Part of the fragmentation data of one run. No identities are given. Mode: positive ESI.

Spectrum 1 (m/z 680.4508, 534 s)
#,M/Z,I(rel)
1,141.1138,40
2,148.1137,34
3,153.0957,33
4,211.0953,41
5,215.1587,33
6,244.1803,34
7,251.0463,69
8,261.1062,180
9,261.2094,38
10,272.1895,40
11,284.2615,33
12,308.1069,37
13,327.0757,140
14,328.0773,69
15,337.1021,600
16,338.1038,78
17,339.1046,49
18,365.1317,1000
19,366.1373,321
20,367.1406,50
21,383.1391,434
22,384.1396,52
23,439.1995,288
24,440.2033,96
25,495.2627,152
26,496.2711,123
27,497.2636,37
28,553.2687,37
29,599.4703,33
30,607.3786,52
31,609.3878,37
32,662.6176,38
33,663.4495,541
34,664.4553,295
35,665.4664,56
36,676.6108,40

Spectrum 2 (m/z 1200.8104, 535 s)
#,M/Z,I(rel)
1,115.1135,160
2,147.1137,168
3,163.0683,185
4,173.0702,176
5,205.0871,168
6,231.2278,160
7,243.0942,160
8,251.1921,176
9,271.0493,176
10,281.2544,160
11,285.1354,193
12,292.2291,185
13,309.3225,160
14,317.2011,202
15,356.1975,193
16,365.1363,235
17,421.3344,277
18,441.2926,219
19,465.3604,168
20,537.3909,202
21,537.4493,260
22,607.3890,252
23,611.4135,210
24,619.5270,176
25,649.5842,185
26,678.3945,185
27,687.4764,185
28,702.7506,168
29,781.9835,176
30,782.5284,185
31,890.2939,202
32,999.7280,185
33,1195.9105,605
34,1196.9064,916
35,1197.9047,1000
36,1198.9080,437

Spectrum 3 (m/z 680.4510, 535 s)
#,M/Z,I(rel)
1,111.0754,31
2,119.0870,37
3,147.1190,33
4,251.0424,54
5,261.1064,80
6,283.2637,37
7,284.2967,33
8,301.2220,38
9,307.1016,51
10,327.0741,203
11,327.8406,31
12,328.0783,71
13,337.1012,318
14,338.1054,98
15,365.1339,1000
16,366.1349,188
17,367.1434,75
18,380.2715,31
19,383.1384,347
20,384.1400,84
21,385.1385,44
22,439.1999,339
23,440.1590,33
24,440.2052,109
25,441.2057,37
26,495.2639,123
27,496.2685,58
28,497.2807,42
29,579.3070,31
30,607.3899,60
31,608.3831,41
32,609.4008,38
33,663.4508,836
34,664.4526,554
35,665.4595,151
36,666.4714,33

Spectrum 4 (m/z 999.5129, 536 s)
#,M/Z,I(rel)
1,123.0751,20
2,139.9119,20
3,175.0137,27
4,203.1357,22
5,208.9171,22
6,228.8998,20
7,335.1881,24
8,337.1014,1000
9,337.2144,25
10,338.1047,244
11,339.1062,27
12,340.1048,32
13,340.3849,24
14,364.8381,20
15,390.3006,20
16,404.8806,26
17,421.3358,24
18,436.4445,25
19,439.1978,21
20,441.2883,21
21,449.3731,25
22,455.3167,24
23,497.2595,21
24,517.4004,21
25,520.3917,28
26,547.8433,31
27,551.3250,42
28,663.4385,28
29,664.4398,34
30,664.4801,26
31,685.4341,129
32,686.4454,85
33,715.4670,22
34,717.5106,21
35,756.2955,25
36,996.7093,28

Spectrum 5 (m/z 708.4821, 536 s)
#,M/Z,I(rel)
1,136.0794,25
2,141.1114,26
3,143.1284,26
4,147.1185,28
5,161.0914,25
6,177.0898,22
7,183.0980,27
8,251.0398,39
9,261.1026,25
10,275.2650,25
11,302.9532,23
12,307.1023,26
13,327.0795,118
14,328.0812,36
15,365.1344,1000
16,365.2173,39
17,366.1384,215
18,367.1373,60
19,367.1735,26
20,369.2871,25
21,383.1365,120
22,384.1387,46
23,439.1998,168
24,440.2032,48
25,455.3492,23
26,481.3984,29
27,495.2664,95
28,496.2589,73
29,497.2678,30
30,551.3188,32
31,645.4912,25
32,649.3662,31
33,663.4529,230
34,664.4521,110
35,665.4435,36
36,705.5624,29

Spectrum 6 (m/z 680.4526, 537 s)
#,M/Z,I(rel)
1,145.0953,28
2,172.1093,23
3,248.2331,25
4,251.0477,128
5,252.0502,22
6,253.0519,34
7,261.1082,79
8,264.2681,32
9,283.2578,50
10,307.1147,26
11,327.0760,392
12,328.0801,66
13,337.1020,307
14,337.1967,24
15,338.1074,69
16,365.1336,649
17,366.1377,130
18,367.1386,54
19,383.1392,428
20,384.1438,182
21,385.1542,40
22,439.2030,323
23,440.2050,70
24,441.2066,54
25,495.2620,190
26,496.2667,41
27,551.3266,36
28,607.3844,101
29,608.3948,53
30,609.3937,39
31,663.4506,1000
32,664.4540,625
33,665.4572,117
34,666.4626,29
35,666.5469,23
36,678.5423,29

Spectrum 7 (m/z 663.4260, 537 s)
#,M/Z,I(rel)
1,91.0496,216
2,167.1020,137
3,177.0002,131
4,183.0972,150
5,185.1081,131
6,215.0132,144
7,251.0426,288
8,252.0535,163
9,261.1203,157
10,307.1241,137
11,311.1861,170
12,311.2878,157
13,318.2080,137
14,321.2867,157
15,327.0778,765
16,328.0800,706
17,329.0862,144
18,337.1050,229
19,339.2823,150
20,352.3849,137
21,365.1328,706
22,383.1391,765
23,384.1391,601
24,397.3875,144
25,439.2015,1000
26,440.2029,471
27,495.2599,301
28,537.4240,144
29,551.3299,176
30,552.3293,229
31,605.2702,150
32,607.3893,484
33,608.3917,392
34,609.3842,190
35,659.5786,157
36,661.4875,190

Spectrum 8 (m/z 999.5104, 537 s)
#,M/Z,I(rel)
1,129.0144,22
2,337.1025,1000
3,338.1053,193
4,339.1081,60
5,339.1542,22
6,495.2716,22
7,552.3228,24
8,685.4345,173
9,686.4349,76
10,687.4388,24

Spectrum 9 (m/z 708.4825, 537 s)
#,M/Z,I(rel)
1,135.1097,20
2,147.1153,24
3,189.1686,21
4,217.1935,22
5,251.0432,33
6,254.2868,20
7,307.1088,48
8,309.2726,22
9,327.0740,95
10,328.0804,48
11,345.0894,25
12,365.1337,1000
13,366.1351,268
14,367.1429,35
15,383.1405,221
16,383.1933,24
17,384.1483,42
18,395.3530,23
19,437.1683,21
20,439.1995,196
21,440.2036,46
22,441.2038,23
23,454.7975,21
24,495.2624,107
25,496.9651,24
26,507.4441,28
27,551.3315,41
28,561.4460,20
29,607.4100,28
30,608.3878,28
31,611.9406,24
32,663.4500,242
33,664.4537,69
34,665.4581,31

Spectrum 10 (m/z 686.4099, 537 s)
#,M/Z,I(rel)
1,93.0620,572
2,131.0776,453
3,133.0975,453
4,157.1220,453
5,185.1162,500
6,206.1394,548
7,221.1493,714
8,222.0846,524
9,227.1260,453
10,230.2105,476
11,231.1889,524
12,233.1762,1000
13,251.0980,476
14,265.1285,524
15,268.1477,548
16,269.0959,524
17,270.2484,572
18,273.1979,667
19,309.1727,572
20,335.1786,500
21,337.1069,500
22,338.2431,595
23,348.1282,691
24,353.2886,595
25,383.1310,476
26,441.2125,833
27,442.2066,714
28,483.3686,952
29,494.3846,548
30,495.3222,548
31,497.2729,500
32,551.3120,500
33,553.3865,476
34,665.4656,905
35,666.4713,833
36,683.5137,476

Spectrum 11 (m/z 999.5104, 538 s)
#,M/Z,I(rel)
1,335.1816,23
2,337.1039,1000
3,338.1077,187
4,339.1064,31
5,495.2663,38
6,685.4317,135
7,686.4391,36

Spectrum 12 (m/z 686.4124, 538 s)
#,M/Z,I(rel)
1,107.9649,658
2,109.1011,579
3,151.1076,526
4,157.1193,500
5,159.1171,737
6,163.0941,579
7,218.1177,605
8,223.2062,605
9,227.1292,526
10,237.1521,579
11,246.8819,816
12,253.2152,1000
13,267.1568,526
14,273.2077,500
15,282.2730,526
16,287.8316,526
17,296.2198,500
18,296.2677,579
19,305.2111,553
20,306.1704,684
21,307.2638,500
22,312.2324,500
23,315.1550,579
24,341.1749,579
25,383.1367,895
26,385.1517,553
27,397.0947,553
28,429.4052,763
29,484.3706,579
30,484.8345,526
31,553.3497,737
32,557.0599,658
33,623.4790,526
34,665.4635,1000
35,666.4702,763
36,667.4575,737

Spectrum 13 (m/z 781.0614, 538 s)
#,M/Z,I(rel)
1,115.1088,237
2,116.0786,57
3,116.1100,51
4,117.0883,129
5,131.0663,49
6,161.0969,55
7,173.1507,147
8,175.1310,117
9,195.1324,53
10,203.1646,70
11,217.1791,57
12,231.1937,80
13,233.1727,80
14,255.2291,149
15,295.1532,53
16,298.7574,51
17,337.1032,53
18,344.1560,51
19,365.1327,1000
20,366.1383,250
21,387.2989,55
22,469.3572,90
23,543.3836,57
24,671.2999,53
25,753.5118,49
26,756.9813,51
27,772.0747,76
28,772.5897,143
29,773.0747,76
30,777.5022,86
31,777.8365,53
32,778.5106,180
33,778.6705,164
34,779.5112,78

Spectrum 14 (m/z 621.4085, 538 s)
#,M/Z,I(rel)
1,99.0365,706
2,110.1014,618
3,113.0245,618
4,115.1096,618
5,131.0800,618
6,135.0012,676
7,150.9976,618
8,185.1164,618
9,187.1507,588
10,204.1491,735
11,241.0255,559
12,243.1786,676
13,269.2457,588
14,279.1917,882
15,280.1593,588
16,285.2201,676
17,290.2348,676
18,291.1534,647
19,291.2179,588
20,305.2130,618
21,310.2822,559
22,311.2740,588
23,312.3026,706
24,321.2478,676
25,322.1250,794
26,327.7660,706
27,337.1059,882
28,338.1045,618
29,400.3938,559
30,457.3199,647
31,474.8008,559
32,617.4669,588
33,618.4686,794
34,618.8856,676
35,619.4191,735
36,619.5275,1000

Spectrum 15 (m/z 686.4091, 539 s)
#,M/Z,I(rel)
1,130.0963,488
2,144.0651,585
3,159.1147,561
4,163.0789,488
5,173.1479,488
6,192.9501,512
7,195.1102,561
8,211.1277,512
9,218.2029,488
10,233.0785,488
11,246.1141,488
12,252.2369,512
13,264.1812,561
14,267.1534,585
15,283.2594,488
16,305.2424,488
17,307.2569,488
18,310.2699,561
19,337.1051,512
20,341.1971,537
21,343.2530,488
22,349.2275,512
23,384.1431,561
24,385.1475,537
25,395.3637,951
26,412.3691,537
27,437.2936,488
28,440.2076,537
29,447.3286,829
30,626.4364,585
31,665.4525,1000
32,666.4579,707
33,668.5419,756
34,672.5576,561
35,682.5696,585
36,684.5409,512

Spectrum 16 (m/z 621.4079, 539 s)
#,M/Z,I(rel)
1,107.0809,345
2,139.0037,414
3,163.0789,379
4,170.1226,397
5,173.1518,414
6,178.0918,328
7,184.8947,431
8,213.1140,328
9,228.2032,345
10,233.1128,397
11,233.1765,397
12,243.1538,397
13,251.0479,397
14,255.1344,414
15,269.2357,397
16,279.1187,362
17,281.1347,328
18,283.1155,483
19,289.2231,328
20,309.2760,1000
21,330.2363,328
22,331.2378,379
23,335.2919,362
24,337.0927,345
25,338.0936,362
26,365.1384,672
27,382.1592,379
28,385.8018,345
29,402.9679,414
30,419.2203,362
31,562.4506,328
32,605.5791,362
33,617.4918,362
34,619.3993,362
35,619.4486,397
36,619.5275,776

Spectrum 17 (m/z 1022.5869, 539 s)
#,M/Z,I(rel)
1,105.0330,26
2,152.1138,21
3,163.0733,66
4,175.1168,21
5,200.8645,22
6,215.0602,23
7,233.0764,25
8,242.0545,22
9,327.0811,29
10,339.9019,25
11,343.1591,49
12,360.2060,26
13,361.1822,41
14,362.2389,21
15,365.1343,1000
16,366.1355,91
17,383.1388,58
18,439.2010,198
19,440.1979,48
20,445.3502,23
21,473.2296,22
22,495.2636,193
23,496.2693,120
24,497.2739,24
25,550.3654,24
26,551.3287,77
27,553.3232,32
28,607.3820,26
29,663.4551,332
30,664.4559,110
31,665.4634,57
32,680.4783,29
33,681.4802,24
34,685.4314,83
35,686.4351,68
36,1019.7314,27

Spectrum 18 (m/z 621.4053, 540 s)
#,M/Z,I(rel)
1,107.9672,594
2,115.0690,513
3,125.1329,729
4,125.9370,513
5,137.1044,729
6,165.0906,622
7,196.1250,648
8,223.1377,513
9,249.1800,729
10,256.1994,486
11,283.2573,459
12,295.1837,676
13,302.2034,567
14,309.1308,567
15,321.2405,567
16,327.2656,729
17,337.1007,757
18,337.3625,594
19,338.0954,703
20,365.1446,513
21,367.1450,351
22,388.2812,513
23,415.3860,513
24,491.4802,594
25,535.4329,432
26,618.7466,513
27,619.4336,1000
28,619.5103,757

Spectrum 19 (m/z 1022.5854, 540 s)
#,M/Z,I(rel)
1,147.1013,26
2,163.0726,78
3,233.0792,28
4,251.0445,28
5,308.2436,26
6,343.1507,36
7,354.1674,28
8,355.2913,26
9,360.1770,42
10,365.0198,28
11,365.1332,1000
12,365.8383,26
13,366.1359,188
14,383.1306,50
15,439.1985,105
16,440.2100,54
17,441.3060,38
18,495.2651,283
19,496.2649,103
20,497.2689,44
21,527.5331,34
22,551.3279,92
23,552.3232,31
24,553.3184,27
25,622.4910,26
26,663.4505,353
27,664.4536,164
28,665.4598,113
29,679.4874,40
30,685.4376,75
31,686.4324,57
32,708.5169,59
33,727.3821,26
34,729.5500,27
35,737.5516,27
36,1020.7493,30

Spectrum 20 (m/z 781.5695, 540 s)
#,M/Z,I(rel)
1,115.1092,228
2,116.1127,64
3,117.0895,191
4,173.1522,204
5,174.1462,58
6,175.1295,219
7,197.1537,60
8,214.1600,53
9,215.1562,51
10,221.2263,58
11,231.1952,91
12,233.1721,69
13,234.1701,51
14,243.9417,62
15,255.2257,80
16,256.2367,91
17,269.7225,60
18,297.2847,55
19,313.1990,53
20,337.1043,51
21,357.2797,51
22,360.1754,89
23,365.1337,1000
24,366.1379,233
25,371.2292,73
26,389.2417,51
27,441.3645,55
28,561.3953,64
29,747.5580,51
30,772.0908,75
31,773.5647,62
32,778.5110,115
33,778.6766,95
34,779.2133,53
35,779.3585,53
36,779.6743,69

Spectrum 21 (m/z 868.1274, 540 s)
#,M/Z,I(rel)
1,107.9652,418
2,115.0754,491
3,115.1108,800
4,118.0935,400
5,145.1217,455
6,159.1336,655
7,173.1525,727
8,174.1566,455
9,175.0062,473
10,189.1249,400
11,214.1716,400
12,233.1752,436
13,255.2296,673
14,261.1052,673
15,289.2385,418
16,311.2284,418
17,327.2872,418
18,337.1019,1000
19,338.1075,637
20,339.0920,473
21,349.2569,673
22,365.1301,891
23,371.2390,527
24,391.1975,382
25,420.3156,436
26,501.3138,473
27,557.4196,618
28,597.9508,418
29,660.4642,473
30,721.9819,436
31,864.1398,455
32,865.0811,382
33,865.4027,491
34,865.7228,545
35,865.8531,436
36,866.3270,436

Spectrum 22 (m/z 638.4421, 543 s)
#,M/Z,I(rel)
1,115.1108,167
2,173.1530,155
3,190.1075,105
4,219.2050,100
5,231.2020,209
6,272.1898,180
7,298.7430,113
8,299.7411,100
9,325.1947,130
10,326.2913,126
11,337.1012,356
12,338.1017,142
13,347.2308,100
14,531.9070,113
15,532.3840,109
16,626.9729,264
17,627.4683,213
18,628.9569,105
19,629.4542,146
20,629.9523,159
21,630.4647,100
22,634.5814,151
23,635.4865,1000
24,635.5420,276
25,635.5910,126
26,635.9835,690
27,636.4874,649

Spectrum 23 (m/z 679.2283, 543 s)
#,M/Z,I(rel)
1,95.0847,22
2,105.0291,21
3,149.0226,23
4,185.1322,23
5,193.1237,25
6,221.1757,32
7,223.1256,23
8,261.1053,60
9,262.1151,37
10,269.2490,25
11,283.2644,76
12,307.1075,29
13,327.0736,65
14,337.1020,421
15,338.1073,127
16,365.1328,1000
17,366.1355,184
18,367.1369,59
19,383.1389,138
20,401.2767,24
21,439.1970,108
22,440.2023,50
23,444.3513,23
24,495.2632,62
25,496.2582,28
26,541.3761,22
27,607.3934,30
28,608.3940,46
29,621.4152,24
30,663.4478,248
31,664.4540,163
32,665.4524,32
33,675.3568,26
34,676.3750,44
35,676.5928,50
36,677.4366,36

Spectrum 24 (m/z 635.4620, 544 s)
#,M/Z,I(rel)
1,115.1102,252
2,117.0896,514
3,173.1515,435
4,175.1296,168
5,214.1617,224
6,231.1924,290
7,270.7262,126
8,272.1981,206
9,283.2552,257
10,325.1984,173
11,330.2480,131
12,337.1023,669
13,338.1133,355
14,365.1343,126
15,405.3192,182
16,564.3807,150
17,626.9738,935
18,627.4756,1000
19,629.4521,280
20,630.9628,145
21,632.4499,154
22,632.5139,215
23,632.5891,248
24,633.4104,131
25,633.4762,168
26,633.5392,425
27,633.5863,196

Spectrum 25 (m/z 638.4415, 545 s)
#,M/Z,I(rel)
1,115.1092,95
2,117.0895,74
3,173.1520,141
4,174.1561,56
5,175.1329,45
6,231.1946,154
7,233.1710,28
8,269.7171,26
9,289.2351,25
10,291.2177,28
11,298.7393,83
12,325.1913,28
13,327.7595,29
14,337.1026,59
15,338.1103,35
16,356.7755,31
17,371.2341,23
18,405.3218,26
19,621.4173,23
20,626.9742,161
21,627.4774,87
22,627.9728,69
23,628.4831,39
24,629.4495,102
25,629.9532,50
26,630.4587,32
27,630.9656,30
28,635.4882,1000
29,635.5626,89
30,635.9888,755
31,636.4913,406

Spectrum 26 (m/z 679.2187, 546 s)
#,M/Z,I(rel)
1,121.0612,25
2,173.1492,39
3,185.1137,25
4,188.0984,22
5,213.1837,25
6,261.1111,36
7,269.8796,26
8,277.1427,23
9,283.2658,39
10,301.2092,24
11,327.0777,24
12,335.2556,23
13,336.7680,24
14,337.0636,30
15,337.1035,393
16,338.1046,128
17,361.2482,22
18,365.1339,1000
19,366.1376,227
20,366.3067,22
21,366.3447,22
22,367.1427,53
23,367.2891,22
24,367.7731,26
25,383.1415,26
26,405.3542,26
27,439.2035,26
28,440.2040,33
29,452.3719,26
30,609.3916,23
31,662.0550,25
32,663.4481,40
33,664.4659,43
34,675.5980,29
35,676.5890,37
36,677.4735,25

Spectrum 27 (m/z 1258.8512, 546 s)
#,M/Z,I(rel)
1,160.1169,225
2,174.1526,270
3,313.2768,281
4,327.8417,337
5,337.1037,236
6,355.0776,247
7,356.7242,236
8,521.2300,236
9,577.4904,259
10,578.5149,225
11,603.5505,214
12,604.3274,281
13,617.5018,214
14,633.5425,225
15,695.5560,214
16,732.5719,214
17,773.8734,292
18,902.2006,247
19,1172.4183,247
20,1253.9561,618
21,1254.9581,1000
22,1255.9518,337
23,1256.9479,360

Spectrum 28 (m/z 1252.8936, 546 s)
#,M/Z,I(rel)
1,115.0754,650
2,115.1100,500
3,117.0921,575
4,123.1150,725
5,173.1535,1000
6,174.1525,575
7,200.8418,650
8,209.1130,575
9,217.1907,475
10,229.0417,475
11,230.9472,625
12,231.1678,600
13,233.1520,500
14,261.1103,625
15,336.1732,475
16,340.1436,525
17,359.1913,650
18,391.3155,575
19,399.0182,525
20,463.3486,700
21,519.3955,500
22,561.4556,575
23,562.5255,500
24,562.6057,525
25,576.2689,500
26,576.4980,525
27,586.5180,600
28,603.4944,500
29,615.4771,475
30,656.9690,475
31,844.9205,500
32,845.6083,500
33,1001.5979,525
34,1229.6770,550
35,1238.2812,500
36,1250.9362,650

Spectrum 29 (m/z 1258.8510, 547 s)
#,M/Z,I(rel)
1,107.9662,211
2,115.1074,244
3,159.1396,222
4,173.1490,244
5,180.0871,211
6,185.8880,222
7,196.8691,244
8,227.1290,278
9,271.1644,267
10,273.9872,289
11,281.1816,233
12,313.1533,233
13,317.1698,278
14,329.3225,233
15,329.8170,222
16,337.1024,267
17,338.1100,311
18,365.1428,256
19,377.2929,244
20,420.8865,278
21,464.2289,278
22,488.0703,233
23,531.4217,244
24,616.5437,222
25,644.5433,222
26,695.8332,233
27,755.4062,244
28,841.6816,233
29,842.8182,244
30,967.7046,222
31,1020.9442,244
32,1174.8486,222
33,1253.9399,567
34,1254.9563,1000
35,1255.9559,644
36,1256.9259,344

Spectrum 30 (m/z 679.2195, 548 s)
#,M/Z,I(rel)
1,97.0647,23
2,102.0635,28
3,136.0055,25
4,141.1141,28
5,174.1394,25
6,195.0990,26
7,243.1728,26
8,261.1092,31
9,269.2413,33
10,283.2597,64
11,337.1035,454
12,338.1048,159
13,339.1049,56
14,351.2700,23
15,352.9973,25
16,365.1341,1000
17,366.1375,172
18,366.2873,25
19,367.1447,60
20,381.1103,28
21,383.1384,39
22,384.1320,23
23,392.3466,36
24,413.3746,24
25,421.3659,23
26,439.2020,48
27,441.3061,25
28,458.3534,23
29,618.4402,25
30,663.4544,47
31,664.4603,23
32,664.6095,23
33,675.4557,24
34,676.3986,23
35,676.6086,64
36,677.6149,34

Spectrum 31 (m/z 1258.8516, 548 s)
#,M/Z,I(rel)
1,117.0868,209
2,231.1890,220
3,261.1055,253
4,276.8744,242
5,293.8770,242
6,302.9608,253
7,319.1913,253
8,336.2169,231
9,337.0961,220
10,338.1080,231
11,349.1604,253
12,371.1892,220
13,431.3269,242
14,439.1036,209
15,449.1339,253
16,503.3993,264
17,518.2951,220
18,519.4001,220
19,612.5607,242
20,621.4301,220
21,632.9115,220
22,640.4715,231
23,641.5084,253
24,657.2341,209
25,663.6360,209
26,685.1340,253
27,691.3878,220
28,719.3188,220
29,736.5424,286
30,789.5590,231
31,795.6600,220
32,857.5892,220
33,1253.9406,483
34,1254.9484,681
35,1255.9390,1000
36,1256.9590,297

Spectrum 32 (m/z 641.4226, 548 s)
#,M/Z,I(rel)
1,115.1105,53
2,117.0889,53
3,173.1511,107
4,214.1542,46
5,243.1775,50
6,244.1675,42
7,272.1961,106
8,283.2692,50
9,295.2599,59
10,309.2738,125
11,337.1108,42
12,338.1054,38
13,365.1327,81
14,366.1338,39
15,487.3091,45
16,563.3793,48
17,629.4532,54
18,629.9549,44
19,630.4469,71
20,630.9497,44
21,637.9650,842
22,638.4675,1000
23,638.8558,44
24,638.9678,478
25,639.3801,34
26,639.4684,260

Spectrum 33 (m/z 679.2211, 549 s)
#,M/Z,I(rel)
1,141.1080,23
2,147.1114,23
3,163.0735,22
4,183.0956,22
5,185.1207,23
6,211.1186,24
7,231.1966,24
8,268.1541,21
9,269.7176,27
10,281.9353,26
11,283.2597,36
12,284.2658,32
13,297.1748,23
14,298.7328,26
15,306.2152,21
16,321.2382,23
17,337.1022,522
18,338.1051,238
19,339.0991,32
20,339.1650,28
21,365.1329,1000
22,366.1384,249
23,367.1328,23
24,369.1348,22
25,420.3846,27
26,423.3516,26
27,439.1999,32
28,461.8456,26
29,654.9163,22
30,656.4385,22
31,662.5961,23
32,663.4437,26
33,664.4346,30
34,675.5429,22
35,676.5939,52
36,677.6062,45

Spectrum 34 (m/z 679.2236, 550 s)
#,M/Z,I(rel)
1,117.0910,28
2,173.1542,49
3,177.0836,25
4,183.2033,25
5,203.1616,34
6,205.1945,31
7,207.1168,26
8,233.1709,56
9,237.1519,24
10,240.2419,26
11,241.2149,47
12,247.2411,27
13,252.1987,30
14,269.2427,34
15,283.2587,102
16,284.2626,38
17,298.7433,25
18,306.2258,30
19,309.2846,25
20,321.1727,25
21,327.0755,28
22,337.1022,595
23,338.1089,122
24,365.1337,1000
25,365.7432,25
26,366.1368,304
27,367.1443,48
28,368.1349,35
29,383.1375,46
30,437.8213,25
31,439.2010,57
32,477.3728,36
33,663.4701,35
34,664.4528,41
35,676.4990,32
36,676.6030,44

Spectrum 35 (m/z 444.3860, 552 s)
#,M/Z,I(rel)
1,105.0336,52
2,121.0986,59
3,145.1195,52
4,163.1313,50
5,181.1564,55
6,217.0816,50
7,243.1419,62
8,261.1111,45
9,267.2702,45
10,300.9820,45
11,309.2764,1000
12,310.2814,283
13,311.2829,126
14,331.2611,36
15,400.2554,45
16,427.3776,140

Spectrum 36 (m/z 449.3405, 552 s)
#,M/Z,I(rel)
1,141.1664,154
2,161.1326,146
3,167.0382,208
4,175.1539,154
5,195.1189,223
6,223.1353,192
7,255.1538,185
8,279.2421,285
9,301.8172,154
10,303.1588,154
11,309.2746,138
12,311.2794,292
13,312.2821,162
14,365.1338,1000
15,366.1541,185
16,378.9872,154
17,405.3496,192
18,408.3326,146
19,447.2409,146
20,447.3817,162

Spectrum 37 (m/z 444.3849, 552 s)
#,M/Z,I(rel)
1,107.9634,47
2,109.1046,60
3,145.1205,78
4,163.1323,39
5,187.1510,43
6,222.1385,45
7,229.2048,39
8,265.2498,55
9,309.2769,1000
10,309.9956,55
11,310.2807,279
12,310.8609,39
13,311.2897,41
14,378.3141,39
15,411.3852,45
16,427.3812,150
17,428.3886,62
18,441.3086,35
19,442.3315,68

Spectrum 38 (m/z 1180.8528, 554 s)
#,M/Z,I(rel)
1,93.0698,70
2,109.1029,70
3,110.1014,81
4,137.0952,85
5,139.1115,67
6,183.1147,77
7,213.1895,77
8,243.2033,74
9,263.2351,70
10,283.8418,67
11,286.8442,70
12,291.2620,67
13,309.2769,1000
14,310.2806,243
15,312.2640,81
16,325.0540,74
17,337.1145,70
18,365.1377,137
19,420.2344,74
20,447.8668,70
21,528.2643,70
22,551.2377,74
23,561.3947,70
24,569.1420,70
25,614.5900,74
26,629.5302,85
27,643.5548,70
28,822.5502,74
29,840.3329,70
30,868.7930,74
31,869.4201,85
32,871.7783,85
33,943.6374,70
34,1013.7980,81
35,1095.1353,77
36,1134.6591,92

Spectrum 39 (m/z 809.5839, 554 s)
#,M/Z,I(rel)
1,115.1086,99
2,157.1196,127
3,163.0763,124
4,175.1281,109
5,185.1217,75
6,192.1610,71
7,227.2001,93
8,231.1912,121
9,243.1816,78
10,263.1222,78
11,265.1449,78
12,267.1526,71
13,283.2609,574
14,284.2655,127
15,307.1139,71
16,308.2437,78
17,337.1043,143
18,338.0971,71
19,349.2720,84
20,365.1344,1000
21,366.1359,264
22,371.2430,71
23,423.8408,81
24,429.2842,71
25,563.4503,75
26,617.5260,75
27,642.5262,81
28,801.0953,134
29,804.6133,71
30,805.5986,99
31,805.7068,93
32,806.5601,106
33,806.6130,143
34,806.6785,165
35,807.5624,90

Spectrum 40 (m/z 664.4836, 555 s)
#,M/Z,I(rel)
1,105.0293,140
2,115.0776,146
3,117.0902,134
4,118.0914,134
5,173.1527,305
6,179.1040,140
7,191.1784,128
8,231.1528,140
9,233.1700,360
10,256.1260,128
11,261.1458,128
12,265.1967,134
13,269.2475,201
14,271.1936,177
15,272.1935,159
16,289.2297,140
17,311.2845,226
18,336.7641,134
19,340.0484,146
20,345.1820,152
21,351.9076,140
22,354.2349,128
23,365.1337,1000
24,366.1299,439
25,388.2697,140
26,407.3618,134
27,511.8790,134
28,575.1672,140
29,655.9960,293
30,656.4931,177
31,660.6047,140
32,661.5600,159
33,661.8472,134
34,662.2080,159
35,662.5355,390
36,662.5835,146

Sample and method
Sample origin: Homo sapiens
Acquired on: maXis
Sample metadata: material: skin swab
Dataset: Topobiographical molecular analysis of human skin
